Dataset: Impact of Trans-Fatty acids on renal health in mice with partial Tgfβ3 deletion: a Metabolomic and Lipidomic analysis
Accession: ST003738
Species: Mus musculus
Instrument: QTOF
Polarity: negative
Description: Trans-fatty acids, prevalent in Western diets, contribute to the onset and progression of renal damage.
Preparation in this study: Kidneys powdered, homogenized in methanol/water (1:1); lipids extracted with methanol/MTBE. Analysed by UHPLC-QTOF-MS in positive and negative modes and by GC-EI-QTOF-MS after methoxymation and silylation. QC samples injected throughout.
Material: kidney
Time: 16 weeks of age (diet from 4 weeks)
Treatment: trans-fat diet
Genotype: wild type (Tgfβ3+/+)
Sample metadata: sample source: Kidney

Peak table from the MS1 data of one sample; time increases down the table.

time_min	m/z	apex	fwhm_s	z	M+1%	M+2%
28.82	660.822	9.6e2	13	-	-	-
28.84	362.943	1.2e3	57	-	-	-
28.84	233.938	1.2e3	13	-	-	-
28.84	291.882	1.1e3	13	-	-	-
28.86	365.889	1.2e3	55	-	-	-
28.86	416.848	1.1e3	68	-	-	-
28.87	180.915	2.1e3	25	-	-	-
28.87	260.865	1.2e3	15	-	-	-
28.87	738.770	9.4e2	9	-	-	-
28.89	262.911	1.2e3	57	-	-	-
28.89	393.894	1.0e3	165	-	-	-
28.89	170.911	1.0e3	16	-	-	-
28.91	342.851	1.3e3	17	-	-	-
28.92	57.961	1.3e3	109	-	-	-
28.94	954.104	1.2e3	300	-	-	-
28.94	164.837	1.2e3	86	-	-	-
28.96	195.948	1.0e3	18	-	-	-
28.96	205.985	9.6e2	26	-	-	-
28.96	412.893	9.6e2	28	-	-	-
28.97	889.117	9.9e2	22	-	-	-
28.97	219.871	9.4e2	28	-	-	-
28.99	828.094	1.1e3	146	-	-	-
28.99	824.944	1.0e3	43	-	-	-
28.99	84.939	1.0e3	11	-	-	-
29.01	88.934	1.2e3	63	-	-	-
29.01	398.882	1.1e3	34	-	-	-
29.01	178.992	1.0e3	9	-	-	-
29.01	458.862	1.0e3	60	-	-	-
29.01	451.967	9.6e2	10	-	-	-
29.04	56.964	1.0e3	24	-	-	-
29.04	439.890	1.0e3	15	-	-	-
29.04	874.942	9.7e2	15	-	-	-
29.07	670.779	1.2e3	119	-	-	-
29.07	233.945	1.1e3	20	-	-	-
29.07	303.914	1.1e3	16	-	-	-
29.07	508.874	1.0e3	8	-	-	-
29.09	250.983	1.2e3	26	-	-	-
29.09	216.872	1.0e3	44	-	-	-
29.11	342.847	1.3e3	14	-	-	-
29.11	523.988	1.0e3	52	-	-	-
29.11	269.130	9.4e2	8	-	-	-
29.12	371.901	1.1e3	19	-	-	-
29.12	602.794	1.0e3	370	-	-	-
29.14	278.908	1.2e3	16	-	-	-
29.14	392.884	1.1e3	24	-	-	-
29.16	204.891	1.2e3	477	-	-	-
29.16	365.892	1.1e3	11	-	-	-
29.16	196.921	9.7e2	8	-	-	-
29.19	248.882	1.5e3	12	-	-	-
29.19	173.909	1.0e3	18	-	-	-
29.21	178.977	1.4e3	9	-	-	-
29.21	494.872	1.2e3	160	-	-	-
29.22	219.951	1.9e3	20	-	-	-
29.22	608.036	1.1e3	12	-	-	-
29.22	598.849	1.0e3	49	-	-	-
29.24	309.858	1.5e3	293	-	-	-
29.24	105.014	1.5e3	397	-	-	-
29.24	236.942	1.1e3	6	-	-	-
29.24	61.989	1.1e3	7	-	-	-
29.24	888.939	1.0e3	143	-	-	-
29.24	831.950	9.9e2	14	-	-	-
29.26	330.896	1.2e3	99	-	-	-
29.26	276.894	1.1e3	11	-	-	-
29.26	308.904	1.1e3	11	-	-	-
29.26	598.007	1.0e3	46	-	-	-
29.26	660.820	9.5e2	16	-	-	-
29.27	203.891	9.8e2	25	-	-	-
29.31	439.892	9.6e2	13	-	-	-
29.32	311.961	9.5e2	27	-	-	-
29.34	166.923	1.3e3	60	-	-	-
29.36	178.978	1.4e3	8	-	-	-
29.36	325.904	1.2e3	69	-	-	-
29.36	84.939	1.1e3	11	-	-	-
29.36	221.025	1.0e3	62	-	-	-
29.36	390.875	9.8e2	12	-	-	-
29.36	815.099	9.7e2	60	-	-	-
29.37	225.026	1.2e3	6	-	-	-
29.37	800.955	1.1e3	89	-	-	-
29.39	444.015	1.2e3	31	-	-	-
29.39	141.888	1.1e3	53	-	-	-
29.39	239.947	1.0e3	19	-	-	-
29.39	323.896	9.9e2	18	-	-	-
29.41	805.069	1.3e3	255	-	-	-
29.41	250.982	1.0e3	12	-	-	-
29.41	297.827	1.0e3	19	-	-	-
29.41	233.936	9.9e2	9	-	-	-
29.42	355.029	2.7e3	246	-	-	-
29.42	533.021	1.8e3	285	-	-	-
29.42	470.839	1.0e3	13	-	-	-
29.42	850.951	9.5e2	96	-	-	-
29.44	180.915	1.9e3	8	-	-	-
29.44	328.981	1.4e3	30	-	-	-
29.44	236.928	1.4e3	96	-	-	-
29.44	236.947	1.3e3	33	-	-	-
29.44	392.884	1.2e3	87	-	-	-
29.44	291.884	1.2e3	41	-	-	-
29.44	610.807	9.7e2	38	-	-	-
29.44	788.946	9.4e2	31	-	-	-
29.47	484.824	1.2e3	18	-	-	-
29.49	219.870	1.0e3	18	-	-	-
29.49	660.818	1.0e3	61	-	-	-
29.52	536.814	1.1e3	21	-	-	-
29.52	257.920	1.1e3	33	-	-	-
29.52	398.882	1.0e3	11	-	-	-
29.52	293.878	1.0e3	35	-	-	-
29.54	366.906	2.4e3	705	-	-	-
29.54	137.872	1.1e3	8	-	-	-
29.54	608.038	1.0e3	35	-	-	-
29.54	530.866	1.0e3	6	-	-	-
29.54	953.107	9.7e2	26	-	-	-
29.56	130.888	3.1e3	694	-	-	-
29.56	342.849	1.2e3	25	-	-	-
29.56	233.945	1.0e3	24	-	-	-
29.56	741.080	9.6e2	21	-	-	-
29.56	738.950	9.5e2	16	-	-	-
29.57	233.930	1.3e3	19	-	-	-
29.57	91.022	1.2e3	29	-	-	-
29.57	688.761	9.6e2	29	-	-	-
29.57	478.822	9.5e2	19	-	-	-
29.59	480.814	1.3e3	335	-	-	-
29.59	195.948	9.7e2	32	-	-	-
29.59	312.172	9.3e2	19	-	-	-
29.61	143.937	2.1e3	647	-	-	-
29.61	56.964	1.3e3	27	-	-	-
29.62	166.866	1.1e3	36	-	-	-
29.62	742.954	9.4e2	26	-	-	-
29.64	94.995	1.0e3	15	-	-	-
29.66	194.950	1.1e3	28	-	-	-
29.67	211.918	2.1e3	573	-	-	-
29.67	326.876	9.9e2	31	-	-	-
29.69	188.947	2.0e3	185	-	-	-
29.69	740.080	1.5e3	321	-	-	-
29.69	404.858	1.2e3	11	-	-	-
29.69	97.946	1.2e3	53	-	-	-
29.69	278.907	1.2e3	43	-	-	-
29.69	216.872	1.0e3	22	-	-	-
29.71	352.924	1.1e3	69	-	-	-
29.71	465.919	1.0e3	102	-	-	-
29.72	330.896	1.3e3	45	-	-	-
29.74	178.977	1.4e3	22	-	-	-
29.74	151.894	1.1e3	20	-	-	-
29.74	484.826	1.0e3	28	-	-	-
29.76	439.812	1.1e3	14	-	-	-
29.76	239.947	1.0e3	28	-	-	-
29.76	412.894	9.4e2	16	-	-	-
29.77	340.984	1.4e3	290	-	-	-
29.77	592.046	1.1e3	82	-	-	-
29.77	452.849	9.7e2	50	-	-	-
29.79	437.814	2.6e3	687	-	-	-
29.79	744.050	9.8e2	29	-	-	-
29.81	116.986	1.5e3	76	-	-	-
29.81	217.952	1.1e3	61	-	-	-
29.81	398.883	1.0e3	8	-	-	-
29.81	56.944	1.0e3	11	-	-	-
29.81	470.842	9.9e2	27	-	-	-
29.82	299.935	3.1e3	291	-	-	-
29.82	219.951	1.8e3	32	-	-	-
29.82	290.933	1.3e3	53	-	-	-
29.84	511.822	1.4e3	305	-	-	-
29.84	342.848	1.3e3	17	-	-	-
29.84	94.995	1.0e3	8	-	-	-
29.84	311.961	9.7e2	20	-	-	-
29.84	84.939	9.5e2	33	-	-	-
29.86	321.893	1.5e3	133	-	-	-
29.86	738.767	9.6e2	13	-	-	-
29.87	480.880	1.6e3	380	-	-	-
29.89	181.926	1.3e3	374	-	-	-
29.89	61.989	1.1e3	40	-	-	-
29.91	151.895	1.1e3	8	-	-	-
29.91	297.827	1.0e3	38	-	-	-
29.92	363.926	1.3e3	50	-	-	-
29.92	178.992	1.0e3	10	-	-	-
29.92	225.026	9.8e2	45	-	-	-
29.92	522.991	9.6e2	14	-	-	-
29.94	404.857	1.3e3	57	-	-	-
29.94	726.098	9.5e2	73	-	-	-
29.96	178.978	1.4e3	9	-	-	-
29.96	118.898	1.1e3	13	-	-	-
29.96	398.911	1.0e3	33	-	-	-
29.96	426.891	1.0e3	30	-	-	-
29.96	610.809	9.4e2	12	-	-	-
29.97	550.973	1.1e3	52	-	-	-
29.97	257.918	1.0e3	14	-	-	-
29.97	229.917	9.9e2	77	-	-	-
29.97	205.984	9.9e2	17	-	-	-
29.97	731.050	9.8e2	55	-	-	-
29.99	225.915	1.3e3	262	-	-	-
29.99	233.945	1.2e3	8	-	-	-
29.99	173.909	1.2e3	36	-	-	-
29.99	260.865	1.0e3	14	-	-	-
29.99	170.911	9.3e2	12	-	-	-
30.01	267.935	1.3e3	85	-	-	-
30.01	128.932	1.1e3	34	-	-	-
30.01	291.887	1.0e3	11	-	-	-
30.02	336.877	2.4e3	9	-	-	-
30.02	523.989	1.2e3	133	-	-	-
30.04	556.813	1.1e3	111	-	-	-
30.04	806.979	1.0e3	9	-	-	-
30.04	598.006	9.7e2	30	-	-	-
30.04	741.080	9.4e2	17	-	-	-
30.06	121.029	1.5e3	31	-	-	-
30.06	446.905	1.1e3	42	-	-	-
30.06	184.921	1.1e3	46	-	-	-
30.06	602.794	1.0e3	91	-	-	-
30.06	458.863	1.0e3	35	-	-	-
30.06	1028.122	9.8e2	20	-	-	-
30.07	117.936	1.5e3	172	-	-	-
30.07	88.934	9.6e2	32	-	-	-
30.07	198.892	9.5e2	6	-	-	-
30.09	952.106	1.2e3	306	-	-	-
30.09	305.914	1.2e3	86	-	-	-
30.09	157.931	1.2e3	82	-	-	-
30.09	233.940	1.1e3	5	-	-	-
30.09	604.800	1.0e3	95	-	-	-
30.11	466.828	1.4e3	62	-	-	-
30.11	390.875	1.2e3	65	-	-	-
30.14	449.970	1.5e3	165	-	-	-
30.14	342.850	1.5e3	22	-	-	-
30.14	688.762	1.0e3	44	-	-	-
30.14	294.884	1.0e3	29	-	-	-
30.14	411.881	9.3e2	10	-	-	-
30.16	191.950	3.0e3	251	-	-	-
30.16	878.087	1.5e3	300	-	-	-
30.16	303.861	1.3e3	95	-	-	-
30.16	148.948	1.2e3	61	-	-	-
30.16	116.929	1.1e3	19	-	-	-
30.16	953.107	1.0e3	46	-	-	-
30.17	303.883	1.3e3	92	-	-	-
30.17	94.995	1.0e3	17	-	-	-
30.17	377.946	9.5e2	51	-	-	-
30.17	522.992	9.4e2	20	-	-	-
30.19	233.944	1.3e3	5	-	-	-
30.19	232.891	1.0e3	9	-	-	-
30.21	732.047	1.3e3	195	-	-	-
30.21	376.949	1.2e3	89	-	-	-
30.22	596.009	1.5e3	294	-	-	-
30.22	302.928	1.0e3	6	-	-	-
30.22	394.976	9.7e2	42	-	-	-
30.24	256.934	1.7e3	155	-	-	-
30.24	880.084	1.5e3	304	-	-	-
30.24	326.876	1.1e3	13	-	-	-
30.24	308.907	1.0e3	23	-	-	-
30.24	290.929	9.5e2	12	-	-	-
30.26	447.973	2.7e3	194	-	-	-
30.26	459.002	2.2e3	296	-	-	-
30.26	398.881	1.0e3	16	-	-	-
30.26	278.907	1.0e3	34	-	-	-
30.26	386.983	9.9e2	36	-	-	-
30.26	815.099	9.7e2	70	-	-	-
30.26	236.946	9.7e2	10	-	-	-
30.27	374.955	2.8e3	270	-	-	-
30.27	291.883	1.2e3	26	-	-	-
30.27	267.934	1.1e3	29	-	-	-
30.27	196.920	1.0e3	28	-	-	-
30.27	239.948	1.0e3	14	-	-	-
30.27	219.870	9.7e2	17	-	-	-
30.29	607.039	1.4e3	309	-	-	-
30.29	294.885	1.1e3	96	-	-	-
30.29	874.943	1.0e3	14	-	-	-
30.29	344.861	9.8e2	31	-	-	-
30.32	225.897	1.5e3	265	-	-	-
30.32	742.954	1.0e3	15	-	-	-
30.32	97.946	1.0e3	13	-	-	-
30.34	413.001	1.3e3	256	-	-	-
30.37	339.988	2.1e3	287	-	-	-
30.37	416.848	1.2e3	26	-	-	-
30.37	201.893	1.2e3	142	-	-	-
30.37	148.953	1.1e3	11	-	-	-
30.41	257.920	1.2e3	7	-	-	-
30.41	290.933	1.1e3	34	-	-	-
30.42	539.897	1.0e3	35	-	-	-
30.42	788.946	9.5e2	29	-	-	-
30.44	152.979	1.1e3	20	-	-	-
30.44	94.995	9.6e2	8	-	-	-
30.45	806.066	1.4e3	305	-	-	-
30.45	116.928	1.3e3	16	-	-	-
30.45	326.876	9.9e2	10	-	-	-
30.45	439.817	9.4e2	10	-	-	-
30.47	91.023	1.3e3	21	-	-	-
30.47	170.910	1.1e3	9	-	-	-
30.47	195.948	1.1e3	138	-	-	-
30.47	444.013	1.1e3	116	-	-	-
30.47	435.818	9.4e2	9	-	-	-
30.49	293.987	2.2e3	301	-	-	-
30.49	328.981	1.3e3	6	-	-	-
30.49	393.172	1.2e3	71	-	-	-
30.49	312.172	1.2e3	38	-	-	-
30.49	243.890	1.1e3	40	-	-	-
30.49	56.944	1.0e3	25	-	-	-
30.49	297.828	9.8e2	17	-	-	-
30.50	194.897	1.5e3	553	-	-	-
30.50	262.911	1.3e3	44	-	-	-
30.50	325.904	1.1e3	22	-	-	-
30.50	448.975	1.1e3	89	-	-	-
30.50	900.949	1.0e3	76	-	-	-
30.52	726.098	1.0e3	111	-	-	-
30.52	257.918	1.0e3	5	-	-	-
30.52	484.831	1.0e3	15	-	-	-
30.54	166.922	1.1e3	40	-	-	-
30.54	622.772	1.0e3	15	-	-	-
30.54	658.029	9.9e2	10	-	-	-
30.55	321.893	1.4e3	21	-	-	-
30.55	258.983	1.2e3	114	-	-	-
30.57	233.945	1.3e3	53	-	-	-
30.57	367.903	1.2e3	114	-	-	-
30.57	544.817	1.0e3	8	-	-	-
30.57	742.955	1.0e3	25	-	-	-
30.57	494.874	9.9e2	18	-	-	-
30.57	148.947	9.4e2	10	-	-	-
30.59	606.038	2.5e3	308	-	-	-
30.59	353.857	1.9e3	387	-	-	-
30.59	116.986	1.5e3	52	-	-	-
30.60	56.964	1.0e3	28	-	-	-
30.60	61.989	1.0e3	16	-	-	-
30.62	730.050	1.7e3	295	-	-	-
30.62	178.978	1.4e3	42	-	-	-
30.62	121.030	1.2e3	84	-	-	-
30.62	337.869	1.1e3	67	-	-	-
30.62	296.990	1.1e3	109	-	-	-
30.62	232.893	1.0e3	11	-	-	-
30.62	308.906	9.5e2	9	-	-	-
30.64	97.946	1.0e3	11	-	-	-
30.64	1019.955	9.3e2	50	-	-	-
30.65	367.900	1.1e3	15	-	-	-
30.67	440.886	1.3e3	70	-	-	-
30.67	589.763	1.2e3	173	-	-	-
30.67	879.088	1.2e3	293	-	-	-
30.67	552.795	1.1e3	79	-	-	-
30.67	303.913	9.5e2	29	-	-	-
30.69	295.990	1.8e3	242	-	-	-
30.69	94.995	1.4e3	14	-	-	-
30.69	166.866	1.1e3	42	-	-	-
30.69	325.905	9.7e2	9	-	-	-
30.70	523.778	1.5e3	216	-	-	-
30.70	337.205	1.1e3	85	-	-	-
30.70	608.037	1.1e3	45	-	-	-
30.70	591.771	9.9e2	34	-	-	-
30.70	326.876	9.6e2	8	-	-	-
30.70	1115.989	9.5e2	103	-	-	-
30.72	173.909	9.7e2	21	-	-	-
30.74	91.022	9.8e2	8	-	-	-
30.75	534.019	1.2e3	166	-	-	-
30.75	297.901	1.2e3	70	-	-	-
30.75	305.914	1.1e3	28	-	-	-
30.77	521.991	1.8e3	266	-	-	-
30.77	250.983	1.3e3	159	-	-	-
30.77	624.796	9.5e2	18	-	-	-
30.79	297.827	1.0e3	8	-	-	-
30.80	291.883	1.3e3	17	-	-	-
30.80	451.969	1.2e3	154	-	-	-
30.84	329.959	1.3e3	162	-	-	-
30.84	289.905	1.1e3	34	-	-	-
30.84	550.973	1.1e3	34	-	-	-
30.84	293.878	1.0e3	47	-	-	-
30.84	128.933	1.0e3	15	-	-	-
30.84	466.825	9.5e2	8	-	-	-
30.84	178.992	9.4e2	36	-	-	-
30.85	363.926	1.1e3	12	-	-	-
30.85	152.978	9.6e2	43	-	-	-
30.87	236.947	1.2e3	20	-	-	-
30.87	221.025	1.1e3	56	-	-	-
30.87	147.893	1.0e3	9	-	-	-
30.87	439.818	9.8e2	16	-	-	-
30.87	344.859	9.7e2	7	-	-	-
30.87	352.923	9.5e2	21	-	-	-
30.89	255.010	1.8e3	231	-	-	-
30.89	460.000	1.5e3	286	-	-	-
30.89	137.873	1.3e3	46	-	-	-
30.89	494.870	1.1e3	41	-	-	-
30.89	205.984	1.0e3	19	-	-	-
30.89	140.996	1.0e3	19	-	-	-
30.89	616.779	9.4e2	8	-	-	-
30.89	290.931	9.4e2	10	-	-	-
30.90	248.883	1.6e3	158	-	-	-
30.90	116.928	1.1e3	56	-	-	-
30.90	744.049	1.0e3	79	-	-	-
30.92	290.934	1.2e3	16	-	-	-
30.92	328.980	1.2e3	8	-	-	-
30.92	194.951	1.0e3	5	-	-	-
30.94	404.856	1.3e3	5	-	-	-
30.94	888.116	1.3e3	326	-	-	-
30.94	255.940	1.2e3	159	-	-	-
30.94	291.881	1.2e3	7	-	-	-
30.94	239.948	9.5e2	8	-	-	-
30.95	97.946	1.0e3	16	-	-	-
30.95	731.050	1.0e3	58	-	-	-
30.95	232.892	9.5e2	6	-	-	-
30.97	325.905	1.2e3	16	-	-	-
30.97	257.923	1.1e3	9	-	-	-
30.97	446.905	9.8e2	22	-	-	-
30.99	888.939	1.1e3	60	-	-	-
30.99	371.002	1.0e3	11	-	-	-
31.00	656.031	1.6e3	234	-	-	-
31.00	465.918	1.2e3	78	-	-	-
31.00	365.919	9.6e2	11	-	-	-
31.02	595.965	1.0e3	36	-	-	-
31.02	344.862	9.6e2	8	-	-	-
31.04	370.003	2.3e3	296	-	-	-
31.04	329.030	2.1e3	192	-	-	-
31.04	215.866	1.9e3	675	-	-	-
